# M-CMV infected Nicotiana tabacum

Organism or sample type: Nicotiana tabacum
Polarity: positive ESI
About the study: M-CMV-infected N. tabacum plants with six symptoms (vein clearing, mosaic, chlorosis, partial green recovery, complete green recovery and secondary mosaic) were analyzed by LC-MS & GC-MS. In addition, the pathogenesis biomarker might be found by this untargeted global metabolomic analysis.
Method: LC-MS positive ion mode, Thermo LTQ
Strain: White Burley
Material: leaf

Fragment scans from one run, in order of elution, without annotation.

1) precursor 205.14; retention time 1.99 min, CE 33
m/e	abundance [%]
121.99	20
148.95	11
168.90	7
170.06	25
174.05	2
186.10	38
187.09	100
188.11	7

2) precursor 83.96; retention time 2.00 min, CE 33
m/e	abundance [%]
83.91	100

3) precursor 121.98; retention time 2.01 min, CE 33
m/e	abundance [%]
104.86	100
122.03	26

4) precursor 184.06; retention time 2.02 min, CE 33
m/e	abundance [%]
124.00	21
165.09	4
166.11	9
166.95	100

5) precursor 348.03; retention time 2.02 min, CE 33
m/e	abundance [%]
124.89	2
169.02	100
179.99	11
313.04	6
329.31	9
330.88	33

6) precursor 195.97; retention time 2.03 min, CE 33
m/e	abundance [%]
88.82	12
132.97	14
151.03	4
163.90	100
177.09	11
178.08	8
179.14	2
181.53	5

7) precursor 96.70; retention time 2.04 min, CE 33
m/e	abundance [%]
95.86	53
96.90	100

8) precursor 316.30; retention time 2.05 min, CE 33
m/e	abundance [%]
159.05	4
175.99	12
184.13	3
216.21	100
217.27	8
260.29	4

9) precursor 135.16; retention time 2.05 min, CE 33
m/e	abundance [%]
88.95	100
106.96	3
134.94	20

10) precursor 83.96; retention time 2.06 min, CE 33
m/e	abundance [%]
83.99	100

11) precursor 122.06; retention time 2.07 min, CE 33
m/e	abundance [%]
104.98	100
121.91	32

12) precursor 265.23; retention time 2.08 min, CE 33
m/e	abundance [%]
88.93	6
97.82	3
113.99	14
115.06	10
152.10	9
176.91	67
177.92	5
206.15	22
207.24	3
248.21	100
249.22	10

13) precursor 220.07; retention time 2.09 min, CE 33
m/e	abundance [%]
71.93	2
89.94	33
115.96	3
174.16	3
184.09	23
201.99	100

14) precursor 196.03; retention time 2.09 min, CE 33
m/e	abundance [%]
163.18	11
163.94	100
177.02	4
178.06	10
179.15	3
181.71	5

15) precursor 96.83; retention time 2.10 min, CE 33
m/e	abundance [%]
95.99	70
96.94	100

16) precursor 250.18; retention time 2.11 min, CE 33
m/e	abundance [%]
81.79	2
83.85	100

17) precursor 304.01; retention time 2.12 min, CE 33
m/e	abundance [%]
111.00	2
199.08	26
271.09	3
272.04	3
285.16	5
286.40	38
287.00	100

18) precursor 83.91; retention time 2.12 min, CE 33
m/e	abundance [%]
55.95	1
83.82	100

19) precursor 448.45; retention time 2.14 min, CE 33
m/e	abundance [%]
259.25	100
260.25	16
277.14	10
284.18	45
285.14	7
301.25	86
302.21	30
303.20	4
319.21	38
320.19	5
363.32	2
385.30	2
388.34	10
389.30	3
402.24	7
406.25	52
407.38	13
413.25	6
430.37	69
431.35	26
432.46	5

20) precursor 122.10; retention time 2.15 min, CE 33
m/e	abundance [%]
104.89	100
121.91	36

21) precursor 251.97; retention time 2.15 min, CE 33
m/e	abundance [%]
139.09	4
202.29	4
224.21	2
233.12	5
234.94	100
242.92	3

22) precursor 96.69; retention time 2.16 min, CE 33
m/e	abundance [%]
79.04	1
96.81	100

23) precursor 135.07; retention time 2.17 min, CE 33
m/e	abundance [%]
88.89	100
106.91	3
117.04	3
135.11	30

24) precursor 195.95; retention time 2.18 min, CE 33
m/e	abundance [%]
163.04	10
163.94	100
177.09	4
178.13	9
179.18	2
181.81	3

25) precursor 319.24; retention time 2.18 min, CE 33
m/e	abundance [%]
259.24	2
277.22	100
278.20	16
284.27	50
285.21	7
301.35	26
302.18	35
303.13	6

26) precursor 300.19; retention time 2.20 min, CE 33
m/e	abundance [%]
123.01	5
143.00	6
159.12	4
184.07	2
193.08	79
193.71	13
202.14	5
206.23	3
216.21	9
230.08	9
234.31	11
245.27	2
250.38	100
272.24	13
272.90	2
283.18	3

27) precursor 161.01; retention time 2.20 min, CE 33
m/e	abundance [%]
143.99	100

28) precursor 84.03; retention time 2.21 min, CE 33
m/e	abundance [%]
55.06	1
76.92	1
83.85	100

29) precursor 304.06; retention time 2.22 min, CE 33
m/e	abundance [%]
185.01	3
199.13	16
285.30	3
286.94	100

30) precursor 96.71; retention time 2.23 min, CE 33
m/e	abundance [%]
68.88	1
96.95	100
